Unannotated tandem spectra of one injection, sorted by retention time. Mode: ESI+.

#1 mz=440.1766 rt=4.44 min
m/z (Th)   abundance
89.0612    40
103.0736   44
123.1052   48
145.0984   32
151.1058   36
161.1386   49
189.0056   64
204.1689   35
250.1488   33
275.0055   51
293.0117   38
311.0209   31
311.2010   48
326.0183   40
328.9985   41
343.1873   48
361.1911   46
367.0212   59
372.2451   32
378.8394   35
388.3641   44
398.8611   35
422.8358   48
424.9938   47
427.0478   39
428.0219   35
431.1871   100
431.3500   37

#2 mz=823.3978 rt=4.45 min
m/z (Th)   abundance
89.0596    8
177.1097   6
231.1747   6
235.0819   6
263.1686   6
267.0976   5
276.0814   5
303.1869   8
325.2207   5
327.2406   5
360.1796   6
389.3192   7
407.3484   6
425.2967   5
434.2390   5
437.3362   6
451.3431   8
453.0038   6
453.3343   100
454.3426   26
455.3318   10
512.0968   7
562.8033   7
647.3804   11
649.3866   6
673.2495   7
702.2237   5
749.8262   5

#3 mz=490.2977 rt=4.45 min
m/z (Th)   abundance
103.0793   75
103.1129   25
131.1045   29
133.0870   44
147.1017   100
151.0923   30
161.1171   40
176.1025   39
177.1087   60
181.0848   40
189.1130   25
224.1341   58
253.1556   27
260.1598   36
275.0366   26
297.1879   33
319.1814   24
322.8862   28
323.1965   34
337.8476   37
349.1969   35
391.1885   47
403.2115   27
425.2620   23
465.2648   25
478.6955   36
479.2774   23
480.8354   27

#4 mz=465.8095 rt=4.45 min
m/z (Th)   abundance
89.0621    22
103.0690   25
117.0886   27
127.0748   21
129.0908   21
131.0973   23
131.1124   24
133.0811   100
147.1020   64
148.1094   32
177.1123   22
237.1311   27
261.1451   28
266.2449   32
282.9272   27
290.2484   21
309.1757   21
314.8473   27
324.2397   23
327.8377   39
389.8492   24
392.8255   29
393.0945   30
397.1768   29
419.0079   28
446.8617   49
450.2678   27
463.2511   25

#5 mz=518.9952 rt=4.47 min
m/z (Th)   abundance
112.0638   14
133.0821   21
147.1007   18
175.9210   15
177.1085   24
177.1612   14
249.0483   14
280.9554   14
299.9453   14
348.9810   18
350.8827   15
359.1499   15
360.2140   18
380.8834   14
405.3301   15
434.3457   15
457.2365   18
464.8062   15
484.9868   17
493.8083   16
498.4900   27
498.9867   29
499.2159   15
507.4926   100
507.7519   17
508.0036   33
517.2999   22
517.3821   16

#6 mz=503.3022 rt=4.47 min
m/z (Th)   abundance
103.0758   100
117.0920   32
118.0927   14
133.0844   38
147.0867   14
147.1101   13
161.1208   14
175.1300   12
201.0527   18
205.1439   16
219.1380   17
244.1269   15
283.1764   20
293.8665   16
301.9958   14
341.2173   13
363.8458   13
390.3560   14
392.0034   18
399.3609   13
419.2130   15
441.9624   12
453.9291   16
457.4133   13
460.7986   14
469.2993   12
471.2678   12
501.2861   12

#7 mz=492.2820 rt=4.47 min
m/z (Th)   abundance
89.0566    58
103.0744   100
117.0862   52
149.9784   58
161.1190   71
169.0656   49
175.1049   52
199.0915   45
205.0373   43
231.1653   45
238.0993   59
275.1473   66
314.8290   68
321.1636   69
329.3851   49
337.3960   81
342.8517   44
363.8306   70
392.8228   48
398.2419   46
403.2274   48
408.8337   71
428.2202   62
443.4014   46
456.4904   68
461.2746   59
482.7820   45
489.2802   65

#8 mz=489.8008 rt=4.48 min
m/z (Th)   abundance
89.0582    50
103.0734   68
117.0867   35
121.0857   38
127.0740   31
129.0512   34
133.0818   34
134.0772   30
147.0992   100
161.1143   39
165.1172   31
213.1068   29
221.1335   36
233.1543   39
259.1130   34
274.3414   29
279.1181   36
303.1121   30
323.8346   72
331.1444   30
377.1940   31
404.8764   31
408.2282   50
446.2890   30
448.8922   30
469.2594   29
476.0055   30
486.7851   32

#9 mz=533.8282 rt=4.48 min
m/z (Th)   abundance
103.0752   100
105.0708   11
117.0911   39
129.0981   10
133.0862   25
147.1011   29
161.1161   20
177.1105   14
189.0420   9
203.1108   11
224.1290   11
231.1310   9
239.1346   12
252.1774   10
275.1630   10
359.1921   9
359.8669   11
383.8432   14
385.2930   12
390.3636   10
392.8276   11
393.2135   14
420.8231   16
435.2131   39
436.2313   11
446.8550   10
459.0519   14
533.8281   30

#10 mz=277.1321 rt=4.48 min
m/z (Th)   abundance
173.0480   12
173.0800   5
189.0435   10
194.9042   8
198.1082   3
200.2215   8
201.0455   100
201.1989   3
219.0547   98
225.0642   12
230.9330   15
231.0992   9
233.0654   11
235.0394   6
242.1562   7
248.9363   8
251.0700   5
259.8838   2
265.0884   14
266.9471   10
275.1421   13

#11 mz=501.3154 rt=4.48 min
m/z (Th)   abundance
89.0593    30
103.0731   58
117.0341   39
117.0897   92
133.0842   100
133.1112   30
139.0561   35
140.0376   31
147.1038   28
161.1153   62
192.1393   51
204.1357   28
231.1227   33
241.1529   29
308.9092   31
311.2003   45
323.2143   31
331.0379   34
345.8854   45
399.8538   38
401.8253   38
432.1689   32
435.0952   40
436.8886   41
454.9371   32
463.4601   47
498.4365   30
499.3109   45

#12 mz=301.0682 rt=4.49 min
m/z (Th)   abundance
191.9916   17
206.0408   93
211.9555   100
224.9270   62
226.1204   16
229.8568   15
236.9070   58
237.0574   47
239.1863   15
241.0880   81
248.9109   98
254.0370   63
255.8756   52
260.9899   20
263.8839   44
281.8902   75
281.9269   34
285.2755   96
287.9296   91
299.1635   56
299.3059   84

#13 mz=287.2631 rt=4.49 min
m/z (Th)   abundance
116.0317   3
153.0571   4
161.0834   4
192.8962   5
226.2155   100
227.2199   13
229.1398   1
234.8692   4
240.9245   4
264.9132   5
270.2465   11
271.2429   18
285.1217   5

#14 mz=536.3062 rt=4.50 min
m/z (Th)   abundance
89.0556    25
103.0731   100
133.0798   28
147.1006   40
148.0977   30
161.1148   23
195.1086   27
213.7732   32
219.1454   26
243.1192   28
246.1468   25
249.1628   27
268.1570   22
317.8555   29
327.1993   29
334.2017   28
348.3232   24
362.2119   27
376.6953   35
385.8821   25
431.7902   29
458.1771   26
486.4543   22
498.8075   29
502.4891   24
516.2869   27
533.3074   32
533.8201   72

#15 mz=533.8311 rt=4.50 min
m/z (Th)   abundance
87.0437    37
103.0768   60
117.0894   100
131.0654   30
133.0852   90
147.1010   65
161.1210   63
165.0723   42
180.1031   34
267.8570   32
268.1605   34
279.0273   30
283.1580   30
290.1919   39
305.8500   35
351.1901   46
357.8572   41
359.8837   34
375.7934   38
385.8103   39
437.8634   43
438.3393   32
440.0037   32
463.2563   31
463.7997   38
480.7151   50
495.8033   40
533.8284   92

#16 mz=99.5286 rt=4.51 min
m/z (Th)   abundance
86.0174    28
87.0043    57
88.0221    100
96.0068    33

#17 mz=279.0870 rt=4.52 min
m/z (Th)   abundance
115.0061   13
201.0413   30
201.2242   2
202.9572   10
219.0561   11
220.9119   2
221.1184   9
224.9001   15
230.9249   15
233.0688   10
248.9356   13
251.0827   9
260.9193   9
277.1797   7
279.0906   100

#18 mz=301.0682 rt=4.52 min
m/z (Th)   abundance
105.0679   19
114.9701   19
152.8873   33
181.1204   31
183.1781   22
236.2308   25
237.0632   30
242.9100   28
246.2223   28
257.0253   22
266.2470   48
272.9232   25
283.0894   11
283.1726   100
291.9039   54
298.9178   22

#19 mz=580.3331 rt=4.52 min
m/z (Th)   abundance
101.0599   30
104.0744   38
129.0895   55
133.0862   95
147.1010   80
148.0973   42
177.1101   77
237.1309   32
249.1689   31
261.1593   39
303.1947   34
305.1430   35
325.1125   37
335.2108   30
395.4526   31
405.0685   37
460.3276   30
463.1198   31
464.3111   34
465.2602   32
479.2675   39
543.7958   39
547.0502   33
547.3055   38
561.3506   33
577.3262   35
577.8732   100
578.3644   88

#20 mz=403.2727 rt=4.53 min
m/z (Th)   abundance
124.0895   27
156.1062   28
226.2124   22
228.2011   15
235.1510   15
236.1571   19
239.0610   22
245.1994   15
255.1864   16
270.2434   100
271.2482   15
295.1068   23
313.1692   22
321.0354   26
323.0769   14
339.1994   18
340.2053   20
344.9463   26
348.2831   20
349.1673   16
351.1878   19
355.1220   24
363.9805   22
369.3119   25
391.8573   22
401.2478   16
401.2781   33
401.7239   15

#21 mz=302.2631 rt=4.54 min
m/z (Th)   abundance
89.0590    2
91.0540    6
112.1165   2
130.0499   6
161.0377   4
183.1833   5
200.1953   4
201.0779   3
202.1851   3
207.0457   5
221.0742   4
221.2370   4
226.2130   10
227.2274   4
234.2224   4
236.2405   11
248.2349   5
249.2192   3
254.2505   4
263.0732   2
264.2264   6
265.2294   3
266.2447   100
267.2465   17
279.0419   2
284.2569   36
285.2650   5
285.3122   4

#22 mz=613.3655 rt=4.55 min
m/z (Th)   abundance
89.0596    20
103.0746   100
136.0131   17
147.0994   60
158.0895   17
161.1176   38
175.0904   18
175.1408   20
177.1111   35
191.1286   22
205.1444   39
253.1561   24
287.1127   17
321.1904   19
353.0997   20
410.2410   17
410.8751   28
417.2529   17
426.8455   17
459.8440   17
477.3000   22
514.4370   18
541.2559   17
541.7735   22
558.2471   17
570.1790   18
611.3694   27
611.6337   24

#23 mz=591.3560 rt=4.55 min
m/z (Th)   abundance
87.0452    41
87.0823    42
103.0772   45
117.0928   100
136.0325   47
147.1062   42
161.1180   64
177.1327   34
201.0697   38
207.0498   45
217.1237   45
221.1517   35
241.1420   40
266.0266   56
275.1485   35
329.9048   44
405.8851   37
424.8886   35
433.4543   45
476.1562   41
480.7737   35
500.1529   34
508.0370   40
525.2643   48
534.7817   45
540.8261   36
580.8403   40
589.3712   52

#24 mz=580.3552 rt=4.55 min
m/z (Th)   abundance
87.0783    51
117.0927   38
131.0683   51
157.0980   35
161.1186   45
167.0668   52
177.1137   59
197.1230   37
205.1373   48
266.1602   64
278.1380   52
279.8921   55
314.1700   43
321.7950   51
342.1562   35
352.0932   48
357.1645   41
361.1250   43
413.8372   45
420.8412   42
424.4800   39
429.8403   42
478.2621   51
535.3638   51
565.0126   35
577.2969   41
577.3326   100
577.8677   45

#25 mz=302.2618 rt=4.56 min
m/z (Th)   abundance
97.1058    15
163.0771   11
180.9229   12
183.1746   20
205.0516   5
211.0133   7
226.2211   10
236.2377   8
246.2094   3
251.8786   15
264.2300   21
266.2450   100
266.2859   13
267.2209   8
267.2495   41
268.2109   6
268.2482   8
273.9228   9
284.2628   22
284.9041   8
285.2963   13
285.7409   3
293.9124   15
302.2591   5

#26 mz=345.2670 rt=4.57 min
m/z (Th)   abundance
123.1147   5
161.1175   9
193.0788   6
226.2137   100
227.2173   16
243.8420   4
247.0264   6
248.1121   7
269.2397   4
275.1659   2
276.1884   3
282.9648   8
287.1942   19
296.8820   6
308.9080   6
309.2093   5
324.0652   7
325.2195   5
327.0435   4
327.1313   8
327.1686   5
329.1855   4
337.1950   7
343.2174   4

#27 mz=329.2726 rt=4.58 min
m/z (Th)   abundance
84.0799    59
95.0843    7
113.0601   8
129.1024   7
130.0842   16
147.1138   21
222.1414   5
254.8738   7
266.2465   100
267.2514   21
273.8810   5
282.9031   7
283.2755   21
295.2177   8
303.1792   6
306.8791   6
310.9063   6

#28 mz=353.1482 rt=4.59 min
m/z (Th)   abundance
127.1100   47
141.0296   61
246.8800   43
247.8814   95
251.0532   100
255.8852   44
277.0890   56
292.8923   85
306.2405   29
308.8982   55
315.0528   39
329.2026   40
330.9238   50
334.8486   50
341.1263   63
346.0295   98
351.2149   31

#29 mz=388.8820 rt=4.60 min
m/z (Th)   abundance
117.0917   49
119.0799   53
122.0999   50
133.0814   53
163.0295   54
229.0847   43
231.1401   79
264.1446   51
280.9252   66
296.8413   40
306.1422   43
310.9091   100
314.8366   49
316.8528   46
330.3881   45
333.8539   40
334.8597   90
339.8795   44
349.8560   38
350.8669   41
353.3669   44
361.3273   35
368.8807   43
370.1978   40
370.8793   60
376.3755   47
386.2254   72
387.2079   35

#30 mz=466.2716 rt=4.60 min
m/z (Th)   abundance
89.0588    50
90.0638    48
103.0552   50
133.0856   64
159.0661   39
188.0724   41
219.1154   39
230.8685   42
241.9681   39
260.9957   61
263.8747   42
293.8628   51
311.8741   54
330.3877   49
333.0507   49
333.8511   45
336.1331   43
345.8826   43
350.8687   66
351.2147   76
368.8829   49
368.9123   72
386.8994   49
428.8718   100
430.1852   47
430.2691   49
446.8580   73
447.8695   50

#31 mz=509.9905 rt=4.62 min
m/z (Th)   abundance
89.0633    42
101.0569   46
103.0750   59
116.0684   35
121.0409   34
131.0768   37
168.0792   47
177.0449   43
177.1105   100
188.0882   49
195.1285   38
209.0163   33
219.0967   33
246.1472   34
251.0680   37
257.9342   34
265.1642   41
301.8605   48
341.9454   35
404.9891   48
451.4926   62
480.4761   45
498.4878   65
507.2922   47
507.4866   41
507.8156   38
508.2584   65
508.3178   44

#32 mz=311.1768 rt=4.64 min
m/z (Th)   abundance
97.0458    19
187.9193   38
206.8918   56
211.1266   63
231.1715   26
241.0475   16
241.2297   15
269.9199   67
276.8953   39
277.2092   41
292.9240   40
293.1343   16
293.2041   16
294.9096   42
300.8944   49
309.2063   100

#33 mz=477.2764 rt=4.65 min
m/z (Th)   abundance
87.0445    33
89.0592    37
143.1077   57
165.1030   47
171.1349   52
187.0795   34
190.1176   53
194.1185   39
225.1530   31
225.9379   38
253.1418   33
267.1746   35
287.2022   38
312.9043   39
323.1786   39
324.1522   33
359.1491   33
361.1661   37
404.2249   37
406.8718   35
414.0480   42
417.2609   36
430.9088   39
435.2254   33
441.8117   49
449.3184   34
474.7779   100
475.2672   52

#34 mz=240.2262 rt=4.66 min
m/z (Th)   abundance
133.0820   86
157.0598   67
171.1379   55
175.1417   63
178.0580   59
183.1790   65
222.0282   39
222.9759   52
223.0537   55
230.9835   100

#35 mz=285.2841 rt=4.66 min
m/z (Th)   abundance
90.9759    4
101.0584   4
175.0275   3
183.1752   3
183.1861   3
186.0375   3
192.0178   4
205.1890   3
213.0022   3
213.0462   3
240.2303   100
240.9498   4
241.2330   7
245.0732   4
247.0547   3
249.0889   3
249.1484   4
257.0314   6
261.9878   4
264.9068   5
285.2872   97

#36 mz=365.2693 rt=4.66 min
m/z (Th)   abundance
126.0520   48
131.9615   18
141.0724   81
161.1123   38
166.0659   65
175.0788   39
202.1025   67
213.1195   99
217.0444   52
224.1163   70
236.8631   77
240.2292   37
249.9774   52
272.1487   91
277.0932   60
277.2323   35
291.0471   40
303.1916   42
307.2724   100
333.9805   57
347.1430   41
347.4221   69

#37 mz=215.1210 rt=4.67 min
m/z (Th)   abundance
95.0813    6
105.0559   100
106.0591   10
123.0635   12
160.9588   8
196.1065   8
196.9339   8
204.1395   12

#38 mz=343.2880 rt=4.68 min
m/z (Th)   abundance
105.0320   2
143.0014   2
157.1074   2
183.1691   4
191.0695   1
202.1037   1
227.0174   2
240.2306   100
240.2725   2
241.2340   19
242.8197   1
260.2141   2
264.2301   1
287.0735   1
298.9085   1
315.9770   3
327.2101   2
328.1965   1
340.9130   3
343.2924   12

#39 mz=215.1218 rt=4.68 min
m/z (Th)   abundance
105.0543   100
106.0697   11
123.0708   23
174.0229   14
185.9382   19
196.9354   6
199.1631   5

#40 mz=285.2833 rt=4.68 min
m/z (Th)   abundance
90.9738    3
109.0980   2
158.0512   2
172.1410   3
176.0680   4
178.8987   3
188.9240   3
200.0810   1
207.9518   2
210.1478   1
222.9817   2
240.2319   100
240.2786   2
241.2307   16
242.8783   1
263.0771   4

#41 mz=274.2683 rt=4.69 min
m/z (Th)   abundance
105.0513   14
133.0590   5
182.1603   5
215.1244   4
252.9704   11
256.2536   11
257.0760   10
259.9532   2
272.1693   4
274.2708   100

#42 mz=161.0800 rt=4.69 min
m/z (Th)   abundance
105.0313   25
125.9858   18
135.0107   27
141.9548   20
143.9984   100

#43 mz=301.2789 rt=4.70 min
m/z (Th)   abundance
103.0703   5
103.9711   1
122.1020   4
163.0005   5
166.0547   6
170.9602   4
181.1281   6
190.0765   8
205.0376   3
218.8941   6
227.1301   3
228.8741   7
229.1838   3
230.8783   2
231.9371   5
240.2312   100
241.2345   8
242.0994   1
246.9521   2
256.2188   4
261.9281   7
265.2538   5
278.9361   5
282.1749   4
283.1757   13
291.9792   6

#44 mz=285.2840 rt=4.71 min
m/z (Th)   abundance
111.0373   5
196.9082   4
217.0990   3
240.2304   59
241.2343   5
243.0141   6
249.0087   4
249.1280   3
253.0344   5
264.9133   4
285.2868   100

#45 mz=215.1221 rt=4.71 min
m/z (Th)   abundance
95.0848    31
105.0517   100
105.0724   73
128.8255   3
164.9249   26
179.1422   23
196.0072   26

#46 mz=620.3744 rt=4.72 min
m/z (Th)   abundance
103.0751   100
117.0873   60
131.1029   45
133.0863   31
147.0988   70
151.0910   24
161.1142   44
177.1085   63
246.1482   24
325.0604   27
353.2142   28
363.1769   29
367.3246   26
369.8274   28
381.2434   30
435.2547   30
443.2821   31
478.7934   31
493.2473   28
506.8093   32
507.8118   24
539.9865   23
544.8154   24
565.3334   23
584.3405   32
617.8470   23
617.9906   30
618.8463   23

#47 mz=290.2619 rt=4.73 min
m/z (Th)   abundance
149.9203   15
161.0131   42
169.1255   93
236.2440   54
242.2235   50
242.9005   91
244.1611   31
247.8887   47
248.9387   28
250.9588   100
269.9219   77
272.2655   58
274.2007   60

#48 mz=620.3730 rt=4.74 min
m/z (Th)   abundance
89.0594    44
103.0764   100
147.0991   44
161.1130   77
177.1088   51
245.1472   44
253.1735   40
275.1620   64
277.0927   48
283.1812   43
291.9416   42
298.0039   54
299.1622   44
302.7057   82
311.9494   47
315.1686   45
343.2131   40
414.2162   40
414.4516   48
427.5145   44
430.3370   68
460.4018   53
495.8298   42
525.9506   59
537.9708   42
574.3143   42
595.3261   40
618.3517   45

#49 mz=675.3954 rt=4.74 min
m/z (Th)   abundance
103.0734   10
107.0726   7
129.1020   9
133.0835   12
171.1293   7
175.1203   7
199.0930   10
199.1249   8
221.1335   13
223.1264   8
223.1512   8
239.1527   16
254.1194   9
254.1662   10
321.1055   7
323.1939   7
331.8890   11
396.8926   9
438.7852   9
542.8110   9
586.5773   7
614.3796   10
659.4299   9
665.4019   7
672.3898   19
672.9010   21
673.4034   36
675.4032   100

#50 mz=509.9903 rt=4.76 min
m/z (Th)   abundance
89.0591    35
103.0742   65
111.0770   37
124.0803   43
131.0877   31
133.0854   70
147.1039   81
155.0937   46
161.1144   100
165.1589   43
177.1155   82
179.1323   35
205.0224   48
217.1071   31
217.1466   38
236.1534   33
277.0915   38
281.1795   44
375.3644   34
409.8969   33
451.9459   39
452.0547   41
463.2845   33
470.7910   33
498.4856   33
507.4986   53
508.0208   41
508.2427   33

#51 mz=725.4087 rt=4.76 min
m/z (Th)   abundance
87.0362    44
121.0820   40
133.0810   51
235.0926   44
287.1485   52
336.0341   41
338.1121   49
353.2433   36
407.8470   27
430.8167   33
459.2835   28
512.0568   100
535.3345   56
567.2581   41
570.3431   26
575.6258   63
580.7864   56
582.3622   53
588.2104   67
611.2642   38
651.8267   53
657.3235   50
688.3770   31
709.3275   27
722.4061   35
723.3470   33
723.4226   52
723.4661   45

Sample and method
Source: Homo sapiens
Instrument: maXis
Preparation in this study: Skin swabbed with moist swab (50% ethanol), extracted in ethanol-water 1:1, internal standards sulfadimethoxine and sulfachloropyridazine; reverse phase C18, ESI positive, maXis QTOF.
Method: C18 reverse phase, ESI positive, maXis
Extract: ethanol-water 1:1
Clinical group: healthy
Material: facial skin swab
Data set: Shiseido skin samples
